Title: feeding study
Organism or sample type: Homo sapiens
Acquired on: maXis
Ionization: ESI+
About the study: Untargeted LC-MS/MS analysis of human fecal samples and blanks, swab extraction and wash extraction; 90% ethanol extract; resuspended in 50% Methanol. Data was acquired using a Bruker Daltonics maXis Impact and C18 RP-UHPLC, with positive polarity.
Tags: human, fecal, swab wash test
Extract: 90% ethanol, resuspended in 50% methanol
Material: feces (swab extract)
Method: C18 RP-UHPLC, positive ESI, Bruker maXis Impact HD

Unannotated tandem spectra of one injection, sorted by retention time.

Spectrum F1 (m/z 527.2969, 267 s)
133.0840:100 89.0589:71 177.1096:58 144.0749:26 221.1338:14 166.0868:13 124.0789:8 102.0661:7 134.0872:5 479.2380:5 87.0436:5 131.0676:4 287.1413:4 523.2654:4 391.1879:4

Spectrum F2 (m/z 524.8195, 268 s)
133.0839:100 89.0585:82 177.1090:56 144.0747:20 523.2650:19 221.1347:9 124.0794:8 102.0673:7 87.0424:7 166.0867:6 134.0877:6 131.0687:6 331.1680:5 479.2374:4 155.0959:4

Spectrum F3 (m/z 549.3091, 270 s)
133.0836:100 89.0585:81 177.1092:53 144.0745:27 221.1342:16 166.0864:13 102.0658:8 87.0424:6 131.0680:5 124.0792:5 134.0869:5 188.1010:5 317.1549:5 178.1135:5

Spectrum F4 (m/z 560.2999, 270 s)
560.2994:100 133.0840:3 557.2899:3 89.0585:2 177.1093:2 557.7900:2 144.0741:2 558.2922:1 166.0875:1 221.1355:1 188.1010:1

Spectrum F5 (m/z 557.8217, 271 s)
133.0837:100 89.0587:78 144.0744:56 177.1091:52 166.0871:19 221.1344:14 188.0999:14 134.0871:8 123.0393:6 331.1695:6 222.1369:6 209.0735:6 218.0925:5 267.1128:5 237.1056:5 349.1743:5 240.1119:5 277.0923:5

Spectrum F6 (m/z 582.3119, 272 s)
582.3121:100 133.0833:3 579.3043:3 177.1096:2 89.0585:2 144.0745:2 579.8057:2 166.0866:1 580.3040:1 221.1341:1

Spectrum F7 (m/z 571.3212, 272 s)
133.0837:100 89.0585:71 177.1091:63 144.0742:34 166.0869:21 221.1350:15 102.0656:7 188.1006:7 131.0678:7 124.0790:6 134.0872:6 568.2925:5 80.0530:5 87.0437:5 569.2999:5 567.2868:4 265.1620:4 155.0967:4 331.1687:4

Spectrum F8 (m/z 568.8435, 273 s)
133.0839:100 89.0586:66 177.1090:47 144.0746:26 567.2877:25 166.0867:13 221.1340:11 102.0667:10 124.0781:5 131.0673:5 80.0534:4 155.0978:4 188.0981:4 87.0437:4

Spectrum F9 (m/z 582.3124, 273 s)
582.3119:100 133.0838:9 89.0585:6 177.1085:5 579.3055:3 579.8053:2 144.0740:2 580.3053:1 124.0785:1 80.0537:1 221.1345:1 146.0925:1 166.0865:1 102.0657:1 155.0947:1 131.0682:1 188.0984:1 579.4011:1

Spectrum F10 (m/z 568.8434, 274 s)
133.0830:100 89.0582:72 177.1093:52 567.3027:26 144.0740:22 103.0365:17 102.0654:17 166.0865:15 87.0417:14 221.1331:13 124.0783:13 131.0677:12 323.1427:9 523.2589:8 155.0954:7 123.0486:7 181.0776:7 117.0880:6 183.0607:6 237.1021:6 209.0749:6 73.0264:6

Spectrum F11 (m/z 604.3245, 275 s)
604.3239:100 133.0837:4 89.0582:3 601.3148:3 177.1091:2 144.0742:2 166.0868:2 601.8163:2 602.3149:1 221.1326:1

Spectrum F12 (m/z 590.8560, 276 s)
343.1591:100 133.0835:30 344.1628:20 89.0587:17 177.1087:13 466.2259:11 144.0735:8 467.2306:7 589.3009:7

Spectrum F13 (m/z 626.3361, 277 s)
626.3359:100 133.0833:4 177.1086:3 623.3273:3 89.0583:3 144.0736:2 623.0186:2 166.0870:2 623.8295:2 188.0993:1 624.3275:1 221.1340:1 624.0210:1

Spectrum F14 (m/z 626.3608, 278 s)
133.0831:100 89.0582:55 177.1082:34 124.0784:22 102.0659:18 623.0175:15 155.0956:12 87.0424:10 343.1592:10 80.0535:9 146.0904:8 221.1337:6 131.0680:6 134.0867:5 623.3257:5 624.0233:5 73.0280:5 178.1117:5 144.0735:4

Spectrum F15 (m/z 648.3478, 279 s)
648.3477:100 133.0835:5 645.3379:3 89.0584:3 144.0736:3 177.1080:3 645.8420:2 166.0864:2 188.0986:1 646.3450:1 221.1344:1

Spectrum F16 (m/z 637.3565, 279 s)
133.0831:100 89.0581:62 177.1086:51 144.0739:30 166.0869:15 221.1340:14 87.0428:10 387.1223:8 343.1581:7 188.0982:7 134.0864:7 124.0782:7 634.3250:7 102.0654:6 131.0672:6 155.0969:6 635.2691:5 175.0922:5 633.8245:4 178.1125:4 265.1581:4

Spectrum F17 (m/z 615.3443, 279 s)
365.1399:100 613.2864:55 366.1438:21 490.2203:18 313.1459:9 325.1461:8 321.1500:8 133.0839:8 491.2247:7 202.0798:6 177.1093:5 343.1570:5 89.0577:5

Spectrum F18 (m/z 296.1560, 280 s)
124.0729:100 285.1553:63 211.1184:51 164.0678:43 125.0802:38 136.0726:38 110.0583:33 225.1357:23 271.1382:21 283.1369:21 96.0786:18 269.1234:17 180.0986:17 270.1288:17 239.1462:15 212.1237:13 126.0878:9 237.1050:9 210.1133:8 224.1250:8 197.1022:8 123.0410:8

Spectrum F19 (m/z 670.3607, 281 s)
670.3600:100 133.0830:7 177.1087:4 89.0585:4 144.0742:3 667.3515:3 166.0858:2 667.8546:2 221.1332:2 188.0993:1 668.3555:1 210.1131:1

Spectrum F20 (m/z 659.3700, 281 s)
133.0829:100 89.0582:70 177.1086:59 144.0747:35 657.3148:25 166.0869:22 221.1345:16 656.3380:15 87.0420:11 188.0995:10 131.0667:9 124.0789:7 102.0655:7 655.8398:7 117.0886:6 134.0861:6 175.0928:6 656.8392:6 178.1121:6 90.0614:5 265.1585:5 155.0947:5

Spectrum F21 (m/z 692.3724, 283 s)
692.3724:100 133.0831:6 89.0579:4 177.1082:3 144.0743:3 689.3637:3 166.0858:2 689.8649:2 221.1337:1 690.3710:1 188.0997:1 210.1104:1 134.0862:1 430.3244:1 131.0682:1

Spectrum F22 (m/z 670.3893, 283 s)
133.0830:100 89.0581:64 177.1080:42 124.0777:22 102.0653:22 155.0963:14 146.0910:13 87.0423:11 134.0873:9 221.1335:8 80.0533:8 131.0667:7 667.3553:7 144.0731:7 73.0264:6 117.0892:4 265.1602:4 111.0716:4

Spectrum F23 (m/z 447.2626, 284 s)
430.3219:100 431.3255:28 128.0676:15

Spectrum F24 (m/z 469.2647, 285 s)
133.0830:100 89.0581:97 177.1080:55 345.1362:36 102.0658:32 467.2410:20 73.0273:19 124.0776:19 393.1989:16 437.2271:16 144.0734:15 80.0534:15 221.1327:14 87.0423:13 146.0893:13 349.1761:12 166.0845:9 209.0739:7 466.2211:7 394.2084:6 419.2156:6 131.0675:6

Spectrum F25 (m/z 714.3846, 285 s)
714.3842:100 133.0829:10 177.1080:6 89.0580:5 144.0735:3 711.3762:3 166.0865:2 221.1330:2 711.8777:2 188.0983:1 712.3766:1 155.0950:1 146.0904:1 131.0686:1 124.0790:1 87.0428:1 102.0661:1 232.1257:1 80.0528:1 134.0870:1 210.1119:1 175.0911:1

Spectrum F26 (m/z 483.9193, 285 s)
133.0830:100 89.0583:77 483.9197:68 177.1080:58 481.9130:48 482.2476:37 124.0783:28 102.0657:19 481.2521:17 144.0734:16 221.1326:16 437.2224:15 393.2004:14 80.0533:13 349.1744:10 73.0268:10 166.0862:9 131.0677:9 134.0858:7 277.0890:7 146.0908:7

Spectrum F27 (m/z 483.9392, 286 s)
133.0832:100 89.0580:80 177.1081:50 102.0656:23 73.0273:22 124.0778:19 144.0726:15 482.2473:14 481.2502:14 393.1995:14 80.0530:14 437.2242:12 87.0423:11 481.9111:10 349.1768:9 166.0877:7 221.1313:7 134.0861:6 131.0672:6 146.0902:6 305.1511:6 117.0888:6

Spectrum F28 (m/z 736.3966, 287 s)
736.3960:100 133.0827:29 89.0578:15 177.1080:13 124.0776:6 102.0657:6 166.0861:5 155.0958:4 221.1343:3 144.0735:3 146.0897:3 134.0860:2 87.0428:2 733.3866:2 131.0677:2 168.1038:2 175.0924:2 80.0536:2 188.0983:1 733.8832:1 117.0895:1

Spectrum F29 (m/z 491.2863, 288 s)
89.0579:100 133.0827:84 102.0655:36 73.0271:34 177.1083:33 124.0776:21 87.0422:16 80.0532:16 155.0955:7 134.0872:7 90.0620:5 144.0735:5 111.0700:5 131.0664:5 146.0903:4

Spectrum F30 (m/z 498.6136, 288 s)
133.0826:100 89.0577:91 177.1078:51 124.0780:30 102.0656:28 144.0743:19 73.0271:18 437.2229:17 80.0529:15 87.0423:14 481.2492:14 393.2009:14 496.5854:14 146.0901:12 221.1314:12 496.9236:11 349.1740:9 134.0864:9 166.0856:8 131.0679:7 90.0610:6 178.1109:5

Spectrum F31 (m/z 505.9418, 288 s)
133.0829:100 89.0581:69 177.1077:44 124.0777:21 102.0654:21 144.0736:21 166.0856:15 221.1331:11 73.0273:11 80.0533:10 134.0865:9 87.0420:8 131.0650:6 174.0682:6 146.0902:6 137.0599:6 188.0995:4 277.0892:4 155.0960:4

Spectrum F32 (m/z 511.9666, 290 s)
133.0825:100 89.0579:79 177.1072:48 144.0734:22 102.0656:19 124.0776:19 335.2285:16 146.0892:13 73.0274:13 481.2461:11 87.0422:11 166.0860:11 437.2261:10 221.1334:9 396.3167:8 478.2447:8 103.0370:8 155.0954:7 80.0530:7 349.1769:6 134.0866:6 233.0667:6

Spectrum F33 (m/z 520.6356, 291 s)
89.0580:100 133.0827:99 102.0653:39 73.0269:35 177.1077:34 124.0776:24 80.0530:23 87.0424:20 146.0900:12 134.0865:8 144.0726:7 131.0665:7 90.0614:5 111.0699:4 155.0955:4 221.1321:4 178.1120:4

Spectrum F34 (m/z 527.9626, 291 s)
133.0826:100 89.0578:70 177.1076:46 102.0651:25 124.0776:21 144.0731:18 525.9363:13 221.1330:12 526.2723:12 146.0902:12 73.0268:12 166.0851:11 80.0528:11 393.2004:10 87.0421:9 481.2509:9 437.2240:8 349.1732:8 525.2755:8 131.0659:7 134.0856:7 188.0977:5

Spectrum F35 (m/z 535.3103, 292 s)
133.0824:100 89.0579:86 177.1079:33 102.0651:33 124.0774:27 73.0269:22 80.0531:20 87.0423:17 146.0897:9 144.0720:8 155.0946:7 131.0673:6 134.0863:6 111.0704:6 221.1328:6 178.1102:4 90.0625:4

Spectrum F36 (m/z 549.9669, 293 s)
133.0824:100 89.0578:70 177.1077:39 124.0775:28 102.0651:26 73.0268:13 87.0418:12 144.0730:12 80.0531:12 166.0854:9 146.0899:9 155.0948:9 221.1329:8 134.0857:7 131.0665:5 111.0702:5 188.0981:5

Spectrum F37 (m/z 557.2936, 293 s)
133.0825:100 557.2927:85 89.0577:69 177.1075:52 144.0734:25 555.2876:24 124.0774:22 102.0650:21 555.6208:15 146.0898:14 166.0858:14 221.1325:13 393.1977:11 73.0267:10 80.0525:10 437.2242:10 87.0418:9 481.2503:8 525.2750:7 188.0983:7 349.1738:7 134.0858:5

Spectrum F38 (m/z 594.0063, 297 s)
133.0820:100 89.0575:73 177.1070:39 102.0648:30 124.0772:29 73.0268:17 80.0527:14 87.0418:14 146.0894:12 144.0727:10 155.0948:10 166.0850:7 221.1316:7 134.0853:6 131.0662:6 117.0880:5 343.1552:5 188.0983:4

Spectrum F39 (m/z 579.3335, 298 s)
133.0820:100 89.0576:68 177.1071:38 102.0649:34 124.0772:32 80.0524:15 87.0421:15 146.0899:14 73.0267:12 166.0852:9 144.0726:9 155.0957:9 134.0855:8 221.1316:6 188.0972:5 131.0659:4 111.0709:4 117.0876:4

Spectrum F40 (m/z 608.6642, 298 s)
133.0820:100 89.0573:59 177.1069:44 124.0770:30 102.0647:27 180.0966:16 144.0731:13 146.0896:12 80.0528:11 166.0849:10 87.0418:10 73.0266:10 155.0948:9 221.1315:9 303.1616:8 188.0984:6 134.0854:6 131.0657:5 175.0914:5

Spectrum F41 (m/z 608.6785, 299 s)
133.0812:100 89.0568:69 177.1057:39 102.0642:34 124.0761:33 80.0520:15 73.0265:15 87.0412:14 146.0883:12 155.0933:11 180.0953:10 144.0720:8 131.0655:7 221.1297:7 134.0849:6 303.1593:5 166.0846:5 111.0690:4 188.0956:4 117.0868:4

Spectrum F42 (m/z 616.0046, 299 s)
133.0812:100 89.0569:63 177.1059:45 144.0712:28 124.0762:21 102.0640:20 221.1301:15 166.0843:15 146.0883:14 614.3151:12 80.0520:9 613.9830:9 188.0959:8 87.0412:8 613.3180:7 73.0264:7 569.2927:7 393.1960:6 155.0930:6 134.0843:6 481.2445:6 525.2695:5

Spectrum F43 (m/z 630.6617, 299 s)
630.6613:100 133.0810:38 89.0568:22 177.1059:21 144.0719:14 628.6554:12 166.0840:10 628.9897:8 124.0760:8 221.1302:7 102.0641:6 188.0963:6 146.0886:6 210.1081:3 87.0411:3 613.3170:3 481.2456:3 393.1949:3 131.0657:3 134.0849:2 155.0933:2

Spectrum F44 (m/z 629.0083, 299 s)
133.0811:100 89.0570:57 177.1057:55 144.0716:32 124.0761:23 166.0842:23 102.0642:18 221.1301:16 188.0963:12 146.0880:10 155.0931:8 134.0851:8 87.0412:8 393.1953:7 210.1083:7 80.0519:6 131.0650:6 481.2446:6 437.2212:6 175.0899:6 73.0266:6 569.2961:6

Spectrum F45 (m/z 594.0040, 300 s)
133.0810:100 89.0565:72 343.1529:40 177.1065:39 124.0769:32 102.0637:31 73.0265:18 146.0882:17 591.2991:16 166.0839:14 144.0722:14 80.0523:13 87.0416:12 344.1573:10 131.0657:9 261.0994:9 188.0961:8 155.0939:7 134.0841:7 452.2993:7 221.1303:7 117.0893:6

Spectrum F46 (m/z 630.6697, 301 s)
133.0790:100 89.0555:68 177.1025:51 144.0693:29 124.0739:24 102.0625:21 166.0811:21 221.1271:13 146.0860:11 628.6462:10 87.0395:9 80.0509:9 188.0934:9 393.1902:8 628.9789:8 73.0256:8 437.2122:7 155.0907:7 134.0830:7 131.0633:6 329.1290:6 569.2848:6

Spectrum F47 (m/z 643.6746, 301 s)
133.0791:100 177.1028:56 89.0555:54 144.0692:30 124.0741:22 166.0815:18 102.0625:18 221.1263:17 146.0859:14 188.0930:10 80.0507:10 87.0399:9 437.2139:7 155.0912:7 525.2590:6 131.0637:6 481.2378:6 73.0258:6 393.1896:6 210.1047:6 168.0981:6 134.0826:5

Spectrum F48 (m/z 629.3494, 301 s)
133.0789:100 89.0554:66 177.1026:53 144.0692:32 124.0741:23 329.1308:22 102.0623:21 166.0811:16 146.0862:15 221.1272:12 80.0505:11 103.0336:9 188.0938:9 87.0390:9 134.0829:8 73.0255:8 168.0970:8 117.0847:7 155.0907:7 131.0642:7 437.2137:7 175.0859:6

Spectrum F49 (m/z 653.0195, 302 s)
133.0778:100 89.0547:66 177.1013:42 102.0614:31 124.0731:27 87.0390:13 73.0246:13 146.0847:13 144.0681:12 155.0894:12 80.0500:11 166.0802:10 221.1249:10 134.0814:7 131.0630:6 188.0914:6 117.0837:5 178.1053:5 175.0854:5

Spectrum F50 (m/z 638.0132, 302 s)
133.0779:100 89.0548:69 177.1015:40 102.0616:34 124.0734:32 87.0397:14 80.0501:13 73.0246:12 146.0850:12 144.0676:10 155.0899:10 221.1246:8 166.0802:7 131.0617:7 134.0807:6 188.0909:5 178.1051:5 117.0835:5 90.0587:4

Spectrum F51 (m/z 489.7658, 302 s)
89.0547:100 133.0779:89 73.0248:43 102.0614:39 177.1015:29 124.0732:27 80.0505:24 87.0391:14 90.0582:7 261.0945:7 111.0665:7 134.0815:6 209.0663:6 146.0863:6 144.0680:5 131.0616:4 221.1243:4

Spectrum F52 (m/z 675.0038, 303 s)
675.0047:100 133.0779:38 177.1012:21 89.0547:21 144.0683:16 166.0801:12 672.6641:9 672.9993:8 124.0735:7 221.1254:7 102.0615:6 188.0916:6 673.3323:4 146.0849:4 210.1031:4 134.0812:3 155.0900:3 87.0393:3 73.0243:2 131.0617:2 437.2072:2 657.3256:2

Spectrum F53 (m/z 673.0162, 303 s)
133.0781:100 177.1014:58 89.0547:57 144.0681:36 166.0798:29 124.0731:18 221.1251:17 102.0615:15 146.0853:12 188.0917:11 155.0900:9 87.0393:9 210.1031:9 481.2341:7 134.0807:7 80.0499:6 168.0969:6 437.2078:5 657.3280:5 178.1044:5 232.1154:5 73.0248:5

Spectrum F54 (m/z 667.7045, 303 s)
133.0796:100 89.0558:68 177.1037:46 102.0628:30 124.0749:29 73.0256:15 87.0401:15 80.0513:13 146.0867:12 155.0919:12 144.0700:11 131.0640:8 166.0820:7 221.1276:7 134.0826:7 261.0969:6 188.0949:5 117.0854:5 175.0868:4

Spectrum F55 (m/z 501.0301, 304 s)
261.0973:100 133.0795:66 89.0558:56 177.1037:24 102.0628:23 73.0257:21 124.0748:17 262.1019:16 80.0513:12 87.0403:11 221.1265:6 146.0863:5 134.0834:4 144.0699:4

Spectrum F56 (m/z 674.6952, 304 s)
133.0794:100 89.0559:63 177.1037:60 144.0697:32 124.0747:26 166.0814:26 102.0628:20 221.1277:15 146.0871:14 188.0943:11 673.0052:10 87.0403:9 672.6699:8 155.0907:8 437.2130:7 393.1899:7 73.0258:7 131.0637:7 210.1053:6 80.0513:6 117.0868:6 168.0986:5

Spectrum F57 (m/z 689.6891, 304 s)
689.6865:100 133.0796:83 177.1036:48 89.0560:47 144.0700:23 124.0750:18 102.0629:17 166.0819:16 221.1280:13 188.0938:12 146.0866:11 687.6799:10 87.0406:9 155.0916:8 687.3464:7 80.0512:7 131.0634:5 134.0839:5 73.0259:5 688.0161:5 168.0982:5 175.0868:5

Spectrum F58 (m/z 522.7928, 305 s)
133.0805:100 89.0563:91 177.1049:38 102.0634:35 124.0756:33 73.0260:28 80.0518:22 87.0405:17 146.0878:12 144.0704:9 134.0840:9 131.0642:6 155.0924:6 221.1283:6 166.0832:6 261.0998:5 90.0600:4

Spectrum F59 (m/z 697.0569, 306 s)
133.0804:100 89.0563:63 177.1049:46 124.0757:31 102.0636:29 87.0411:14 146.0876:14 221.1297:13 166.0836:13 80.0516:12 155.0927:12 144.0715:11 73.0261:9 188.0949:6 117.0869:6 131.0641:6 134.0840:5 168.1004:5 175.0892:5

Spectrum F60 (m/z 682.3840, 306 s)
133.0806:100 89.0565:59 177.1048:37 124.0756:31 102.0638:25 87.0415:14 155.0927:13 146.0874:13 166.0832:11 73.0258:10 221.1280:8 144.0710:8 134.0838:7 80.0524:7 131.0658:6 188.0956:6 117.0865:6 168.1001:5 115.0703:5 232.1181:4 657.3458:4

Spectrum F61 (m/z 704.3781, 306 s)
133.0803:100 89.0563:56 177.1049:48 144.0714:26 166.0828:24 124.0759:19 102.0628:18 221.1296:14 146.0880:13 87.0410:12 188.0958:12 702.3588:10 702.0254:10 155.0923:8 168.0991:8 175.0890:7 437.2160:7 80.0516:6 131.0651:6 701.3604:6 73.0267:5 210.1052:5

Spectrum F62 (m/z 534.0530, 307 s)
133.0807:100 89.0565:91 177.1051:36 102.0638:33 124.0758:30 73.0262:29 80.0519:20 87.0412:15 146.0883:12 131.0651:8 134.0844:6 155.0929:6 90.0600:6 144.0715:5 221.1300:5 117.0861:4

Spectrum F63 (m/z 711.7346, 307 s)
133.0809:100 89.0566:60 177.1054:42 124.0755:26 102.0635:22 146.0878:14 155.0925:14 87.0413:12 144.0710:11 221.1301:11 166.0835:9 80.0520:8 131.0648:8 117.0868:7 73.0257:7 175.0890:6 134.0844:6 188.0967:5 210.1078:4 111.0699:4
